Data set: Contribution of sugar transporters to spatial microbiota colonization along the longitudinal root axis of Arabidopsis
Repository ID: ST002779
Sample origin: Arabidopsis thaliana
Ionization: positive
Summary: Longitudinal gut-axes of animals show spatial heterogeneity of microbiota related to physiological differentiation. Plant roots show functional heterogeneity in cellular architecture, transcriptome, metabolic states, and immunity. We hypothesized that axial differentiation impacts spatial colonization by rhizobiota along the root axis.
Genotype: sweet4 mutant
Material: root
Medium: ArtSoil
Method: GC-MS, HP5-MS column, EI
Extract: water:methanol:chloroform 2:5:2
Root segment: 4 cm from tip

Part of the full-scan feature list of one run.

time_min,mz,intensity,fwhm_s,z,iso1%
17.92,129.0,9.2e3,2,-,-
17.92,133.0,8.1e3,2,-,-
17.92,191.0,6.0e3,3,-,-
17.92,157.0,5.4e3,2,-,-
17.92,161.0,5.3e3,2,-,-
17.92,218.1,4.2e3,3,-,-
17.92,471.2,4.1e3,2,1,36
17.92,101.0,3.3e3,3,-,-
17.92,189.0,2.5e3,2,-,-
17.92,283.0,2.3e3,2,-,-
17.92,305.1,1.7e3,2,-,-
17.92,204.1,5.7e3,3,-,-
17.92,314.1,5.0e3,2,-,-
17.92,203.0,3.1e3,2,-,-
17.92,193.0,2.5e3,2,1,20
17.92,407.1,1.9e3,2,1,32
18.01,285.2,2.4e3,2,1,30
18.02,245.0,1.7e3,2,-,-
18.05,315.0,2.9e3,3,-,-
18.05,357.1,2.2e3,2,1,37
18.05,299.1,7.3e3,2,1,29
18.05,387.2,6.4e3,2,1,37
18.05,247.0,2.9e3,2,1,25
18.11,129.0,5.9e3,2,-,-
18.11,70.0,1.8e3,5,-,-
18.18,204.1,7.8e3,2,-,-
18.18,219.1,3.0e3,2,-,-
18.18,375.1,2.0e3,2,1,40
18.18,292.1,3.2e3,2,1,31
18.18,305.1,2.6e3,2,1,33
18.20,239.1,5.7e3,2,1,26
18.23,206.1,3.5e3,3,-,-
18.24,327.0,1.1e4,2,1,34
18.24,461.0,4.9e3,2,-,-
18.24,145.1,4.8e3,2,-,-
18.24,193.0,3.9e3,3,-,-
18.24,459.0,3.6e3,2,1,47
18.24,87.0,2.8e3,3,-,-
18.24,150.0,2.1e3,3,-,-
18.24,163.0,2.0e3,2,-,-
18.24,491.0,1.9e3,2,1,42
18.24,462.9,1.8e3,2,1,38
18.24,267.0,1.7e4,2,1,29
18.24,415.1,1.7e4,2,1,39
18.24,369.1,1.5e4,2,1,36
18.24,401.0,1.3e4,2,1,42
18.24,342.0,1.3e4,2,-,-
18.24,325.0,9.6e3,2,-,-
18.24,133.0,9.0e3,3,-,-
18.24,343.0,8.8e3,2,1,26
18.24,265.0,8.6e3,2,1,31
18.24,433.1,6.9e3,2,1,29
18.24,399.0,6.8e3,1,1,41
18.24,279.0,6.6e3,2,-,-
18.24,339.0,5.6e3,2,1,38
18.24,475.0,5.5e3,2,1,45
18.24,417.0,5.0e3,2,1,37
18.24,489.1,4.3e3,2,-,-
18.24,403.0,4.2e3,2,1,28
18.24,219.1,3.6e3,3,-,-
18.24,325.9,3.5e3,2,-,-
18.24,413.0,3.1e3,1,-,-
18.24,535.0,3.0e3,2,1,42
18.24,385.0,2.7e3,2,-,-
18.24,462.0,2.4e3,1,-,-
18.24,248.9,2.4e3,2,-,-
18.24,487.1,2.0e3,2,-,-
18.24,322.9,2.0e3,2,-,-
18.24,477.0,2.0e3,2,1,51
18.24,353.1,1.9e3,2,-,-
18.24,263.0,1.9e3,2,-,-
18.24,285.0,1.8e3,2,-,-
18.24,473.0,1.8e3,1,1,43
18.24,205.1,1.3e4,2,-,-
18.24,117.0,5.2e3,4,-,-
18.24,490.1,2.4e3,2,-,-
18.24,250.9,2.2e3,2,-,-
18.24,318.1,1.9e3,3,-,-
18.24,563.2,1.9e3,2,1,45
18.24,89.0,1.7e3,3,-,-
18.24,169.0,1.7e3,3,-,-
18.25,103.0,8.0e3,3,1,14
18.25,259.1,5.3e3,2,1,25
18.25,262.1,3.8e3,2,-,-
18.25,96.9,2.3e3,4,-,-
18.25,331.1,9.8e3,2,1,34
18.25,307.1,6.2e3,2,1,26
18.25,421.2,4.4e3,2,1,40
18.25,189.0,2.8e3,3,-,-
18.25,84.0,2.1e3,3,-,-
18.25,306.1,1.7e3,2,-,-
18.25,319.1,5.2e3,2,1,32
18.25,305.1,3.9e3,2,-,-
18.26,204.1,9.6e3,3,-,-
18.26,129.0,6.1e3,4,-,-
18.27,387.1,5.0e3,3,1,37
18.27,299.0,8.2e3,2,1,25
18.27,315.0,2.2e3,2,-,-
18.36,132.0,2.8e3,3,-,-
18.36,145.0,2.2e3,2,-,-
18.37,117.0,5.4e3,2,-,-
18.37,369.3,3.7e3,2,1,38
18.37,218.1,4.8e3,2,-,-
18.38,219.0,2.1e3,2,-,-
18.41,307.1,1.9e3,2,-,-
18.42,319.1,2.1e3,2,-,-
18.48,182.0,2.3e3,2,-,-
18.49,289.1,2.0e3,2,1,33
18.52,331.1,4.0e3,2,-,-
18.52,233.0,2.2e3,2,-,-
18.52,270.1,2.0e3,2,-,-
18.52,197.0,4.2e3,2,1,23
18.52,271.1,2.0e3,2,1,26
18.52,169.0,1.9e3,4,-,-
18.55,318.1,1.6e4,2,1,35
18.55,217.1,1.1e4,5,-,-
18.55,315.1,1.1e4,2,1,30
18.55,243.1,1.9e3,3,-,-
18.56,299.1,1.1e4,2,1,21
18.56,387.1,5.2e3,2,1,39
18.56,389.1,3.1e3,2,1,31
18.56,305.1,2.4e3,2,-,-
18.56,246.0,2.0e3,2,-,-
18.56,343.1,1.7e3,2,-,-
18.56,191.0,6.7e3,4,1,24
18.56,204.1,1.2e4,2,-,-
18.56,205.0,3.4e3,3,-,-
18.56,433.1,1.7e3,2,-,-
18.57,361.1,3.5e3,2,1,35
18.58,105.0,3.1e3,2,-,-
18.63,221.1,4.4e3,2,-,-
18.64,295.0,2.1e3,2,-,-
18.64,189.0,1.8e3,3,-,-
18.64,261.1,2.6e3,1,1,23
18.65,361.2,8.9e3,1,1,33
18.65,306.1,2.1e3,1,-,-
18.72,201.0,2.0e3,2,-,-
18.72,129.0,4.6e3,3,-,-
18.77,430.2,5.9e3,2,1,44
18.78,205.1,5.2e3,2,-,-
18.78,360.1,5.0e3,2,-,-
18.78,520.2,2.8e3,2,-,-
18.78,361.1,2.7e3,2,-,-
18.78,245.0,2.6e3,2,-,-
18.78,401.1,1.8e3,1,1,41
18.81,169.0,1.9e3,2,-,-
18.89,165.1,2.3e3,2,-,-
18.95,319.1,1.7e3,2,-,-
18.95,157.0,2.5e3,2,-,-
18.95,320.1,1.8e3,2,-,-
18.96,361.1,1.2e4,2,1,38
18.96,275.1,2.6e3,2,1,24
18.96,169.0,2.4e3,2,-,-
18.96,243.1,2.2e3,2,-,-
18.96,271.1,2.2e3,2,1,28
18.96,231.0,1.8e3,2,-,-
19.01,129.0,5.9e3,4,-,-
19.01,143.0,2.8e3,4,-,-
19.01,130.0,5.3e3,2,-,-
19.01,407.1,3.6e3,2,1,28
19.01,231.1,3.6e3,3,-,-
19.01,189.0,3.2e3,4,-,-
19.01,289.1,3.1e3,2,1,29
19.01,243.1,2.8e3,2,-,-
19.01,259.0,2.7e3,2,-,-
19.01,215.0,2.7e3,2,1,24
19.01,305.1,1.9e3,3,-,-
19.01,203.1,1.9e3,4,-,-
19.01,115.0,3.3e3,4,-,-
19.04,117.0,9.2e3,5,1,14
19.04,218.1,5.6e3,3,-,-
19.04,157.0,3.5e3,4,-,-
19.04,245.1,3.0e3,3,-,-
19.04,183.0,2.7e3,2,-,-
19.04,257.0,2.5e3,3,1,28
19.04,155.0,2.2e3,3,-,-
19.04,247.0,2.1e3,2,-,-
19.04,273.1,8.9e3,2,1,26
19.04,363.2,8.5e3,2,1,31
19.04,319.1,4.4e3,3,-,-
19.04,229.0,2.5e3,3,-,-
19.04,232.1,2.0e3,3,-,-
19.04,383.4,3.0e3,1,-,-
19.04,97.0,1.7e3,18,-,-
19.06,116.0,2.8e3,2,-,-
19.07,161.0,1.8e3,2,-,-
19.10,200.1,1.9e3,2,-,-
19.10,361.2,9.1e3,2,1,34
19.10,169.0,3.0e3,2,-,-
19.10,243.1,2.8e3,2,-,-
19.10,319.1,1.7e3,4,-,-
19.11,172.1,5.8e3,2,-,-
19.11,271.1,2.8e3,2,1,28
19.11,84.0,1.9e3,2,-,-
19.13,191.0,9.3e3,3,-,-
19.13,279.0,8.7e3,2,-,-
19.13,193.0,4.0e3,2,1,24
19.13,206.0,3.9e3,2,-,-
19.13,219.0,3.0e3,3,-,-
19.13,87.0,2.9e3,2,-,-
19.13,248.9,2.8e3,2,-,-
19.13,192.0,2.5e3,3,-,-
19.13,285.0,2.5e3,2,1,18
19.13,150.0,2.1e3,4,-,-
19.13,299.0,1.7e3,3,-,-
19.13,327.0,1.4e4,2,1,31
19.13,325.0,1.2e4,2,1,31
19.13,265.0,1.0e4,2,-,-
19.13,205.0,9.6e3,2,-,-
19.13,399.0,8.6e3,2,1,41
19.13,279.1,8.1e3,2,-,-
19.13,339.0,7.5e3,1,1,37
19.13,461.0,7.0e3,2,1,44
19.13,145.1,6.6e3,2,-,-
19.13,489.1,6.0e3,1,1,47
19.13,475.0,6.0e3,2,1,50
19.13,459.0,4.4e3,2,1,45
19.13,413.1,3.5e3,2,1,44
19.13,266.0,3.4e3,2,-,-
19.13,251.0,2.8e3,2,1,27
19.13,579.2,2.8e3,2,1,46
19.13,385.0,2.7e3,2,-,-
19.13,473.0,2.4e3,2,1,41
19.13,462.9,2.4e3,1,1,33
19.13,323.0,2.3e3,2,-,-
19.13,163.0,2.2e3,2,-,-
19.13,477.0,2.2e3,2,1,28
19.13,533.0,2.1e3,2,1,55
19.13,491.1,1.9e3,2,1,34
19.13,235.0,1.9e3,2,-,-
19.13,387.0,1.8e3,2,1,31
19.13,577.2,5.9e3,2,1,55
19.13,535.0,3.8e3,2,1,46
19.13,353.0,2.8e3,2,-,-
19.13,487.1,2.1e3,2,-,-
19.13,382.9,2.0e3,1,1,36
19.13,563.1,1.7e3,2,1,52
19.25,204.1,8.2e3,4,-,-
19.26,217.1,1.0e4,4,-,-
19.26,305.1,1.8e3,2,-,-
19.26,205.1,2.8e3,4,-,-
19.26,175.0,2.1e3,2,-,-
19.27,361.1,2.7e3,3,-,-
19.28,183.0,2.3e3,2,-,-
19.28,331.1,2.4e3,2,-,-
19.29,219.0,1.7e3,5,-,-
19.33,203.0,1.7e3,2,-,-
19.33,371.3,7.5e3,1,1,30
19.33,239.1,2.1e3,1,1,24
19.46,267.0,2.1e3,3,-,-
19.48,179.0,1.8e3,2,-,-
19.51,221.0,4.6e3,2,-,-
19.51,295.0,2.4e3,2,1,33
19.51,232.1,9.0e3,2,1,27
19.51,128.1,4.0e3,2,-,-
19.51,157.0,2.5e3,2,-,-
19.51,142.0,2.5e3,2,-,-
19.51,346.1,2.3e3,2,-,-
19.51,258.1,2.2e3,2,-,-
19.51,241.0,1.7e3,2,-,-
19.51,216.1,1.7e3,2,-,-
19.51,218.1,1.5e4,2,-,-
19.51,246.1,1.1e4,2,1,26
19.51,345.1,5.2e3,2,-,-
19.51,373.2,4.0e3,2,-,-
19.51,355.1,3.8e3,2,1,27
19.51,260.1,3.0e3,2,-,-
19.51,70.1,2.5e3,2,-,-
19.51,68.0,2.5e3,2,-,-
19.51,158.0,2.5e3,2,-,-
19.51,100.0,2.2e3,2,-,-
19.51,445.2,2.1e3,1,1,30
19.51,214.1,2.0e3,1,-,-
19.51,374.1,2.0e3,2,-,-
19.51,102.0,1.8e3,2,-,-
19.51,182.0,1.7e3,2,-,-
19.52,273.1,3.2e3,2,-,-
19.52,116.0,2.1e3,3,-,-
19.52,245.1,2.0e3,2,-,-
19.53,316.0,1.8e3,2,-,-
19.55,315.0,1.9e3,15,-,-
19.55,117.0,1.1e4,3,1,16
19.55,219.1,9.6e3,2,1,23
19.55,274.1,2.8e3,2,-,-
19.55,333.1,2.4e3,2,-,-
19.55,189.0,2.0e3,7,-,-
19.55,173.0,1.7e3,2,-,-
19.56,204.1,8.1e3,7,-,-
19.56,535.2,2.9e3,2,1,52
19.56,285.0,2.8e3,2,-,-
19.56,143.0,2.3e3,3,-,-
19.56,392.2,1.9e3,2,1,34
19.56,205.0,2.6e3,9,-,-
19.58,145.0,2.3e3,2,-,-
19.59,397.3,3.9e3,1,1,35
19.59,132.0,3.5e3,2,-,-
19.59,361.1,3.5e3,3,1,32
19.76,361.1,2.0e3,3,-,-
19.76,201.0,1.7e3,3,-,-
19.77,129.0,8.9e3,5,-,-
19.95,164.0,2.0e3,2,-,-
19.96,183.0,1.0e4,2,-,-
19.96,142.1,8.6e3,2,-,-
19.96,113.0,8.4e3,2,-,-
19.96,102.1,7.6e3,2,-,-
19.96,161.0,6.2e3,2,-,-
19.96,181.1,4.9e3,2,-,-
19.96,185.0,4.0e3,2,-,-
19.96,88.0,2.6e3,2,-,-
19.96,195.0,2.4e3,2,-,-
19.96,176.0,2.0e3,2,-,-
19.96,174.0,1.9e3,2,-,-
19.96,347.2,1.7e4,2,1,38
19.96,306.1,1.5e4,2,-,-
19.96,190.1,1.4e4,2,-,-
19.96,232.1,1.3e4,2,-,-
19.96,241.1,1.2e4,2,-,-
19.96,101.0,1.1e4,2,-,-
19.96,317.1,9.7e3,2,-,-
19.96,227.1,9.6e3,2,-,-
19.96,177.0,9.3e3,2,1,23
19.96,163.0,9.0e3,2,-,-
19.96,199.0,8.6e3,2,1,22
19.96,292.1,8.5e3,2,-,-
19.96,81.0,8.4e3,2,-,-
19.96,175.0,8.0e3,2,-,-
19.96,303.1,7.7e3,2,-,-
19.96,115.0,7.5e3,2,-,-
19.96,141.0,7.5e3,2,-,-
19.96,89.0,7.4e3,2,-,-
19.96,109.0,7.1e3,2,1,15
19.96,255.1,7.0e3,2,-,-
19.96,116.0,6.8e3,2,-,-
19.96,201.1,6.4e3,2,-,-
19.96,156.1,6.2e3,2,-,-
19.96,153.0,6.2e3,2,-,-
19.96,463.1,5.9e3,2,-,-
19.96,202.1,5.3e3,2,-,-
19.96,464.2,5.1e3,2,1,44
19.96,304.1,5.1e3,2,-,-
19.96,87.0,4.8e3,2,-,-
19.96,187.0,4.6e3,2,-,-
19.96,374.1,3.9e3,2,-,-
19.96,151.0,3.9e3,2,-,-
19.96,277.1,3.7e3,2,-,-
19.96,335.1,3.7e3,2,1,34
19.96,83.0,3.6e3,2,-,-
19.96,167.0,3.3e3,2,-,-
19.96,256.1,2.7e3,2,-,-
19.96,67.0,2.5e3,3,-,-
19.96,154.0,2.5e3,2,-,-
19.96,184.0,2.5e3,2,-,-
19.96,375.1,2.3e3,2,-,-
19.96,140.0,2.1e3,2,-,-
19.96,114.0,2.1e3,2,-,-
19.96,299.0,2.0e3,3,-,-
19.96,182.0,1.9e3,2,-,-
19.96,125.0,1.8e3,2,-,-
19.96,165.0,1.7e3,2,-,-
19.96,265.0,1.6e4,2,1,24
19.96,325.0,1.4e4,2,1,34
19.96,145.1,1.4e4,2,-,-
19.96,233.1,1.3e4,2,-,-
19.96,293.1,1.3e4,2,1,29
19.96,435.2,1.3e4,2,-,-
19.96,279.1,1.2e4,2,-,-
19.96,399.0,1.1e4,2,1,41
19.96,307.1,8.9e3,2,1,30
19.96,173.0,8.4e3,2,-,-
19.96,359.1,7.6e3,2,-,-
19.96,318.1,6.5e3,2,-,-
19.96,461.0,6.3e3,2,1,46
19.96,242.1,6.0e3,2,-,-
19.96,139.0,5.2e3,2,-,-
19.96,413.1,5.2e3,2,1,43
19.96,280.0,5.1e3,2,-,-
19.96,459.0,4.9e3,2,1,44
19.96,373.1,4.2e3,2,-,-
19.96,234.0,4.2e3,2,-,-
19.96,85.0,4.0e3,3,-,-
19.96,228.1,3.9e3,2,-,-
19.96,275.1,3.9e3,2,1,23
19.96,99.0,3.5e3,2,-,-
19.96,235.1,3.4e3,2,1,26
19.96,385.0,3.3e3,2,-,-
19.96,377.1,3.3e3,2,-,-
19.96,473.0,3.1e3,2,1,43
19.96,487.1,2.7e3,2,1,50
19.96,579.2,2.6e3,2,1,33
19.96,278.1,2.5e3,2,-,-
19.96,443.1,2.4e3,2,-,-
19.96,310.8,2.3e3,2,-,-
19.96,61.0,2.2e3,3,-,-
19.96,405.1,2.2e3,2,1,38
19.96,310.1,2.1e3,2,-,-
19.96,382.9,2.0e3,2,1,35
19.96,386.9,1.7e3,2,1,36
19.97,505.1,1.6e4,2,1,35
19.97,339.0,8.7e3,2,-,-
19.97,489.1,7.4e3,2,1,46
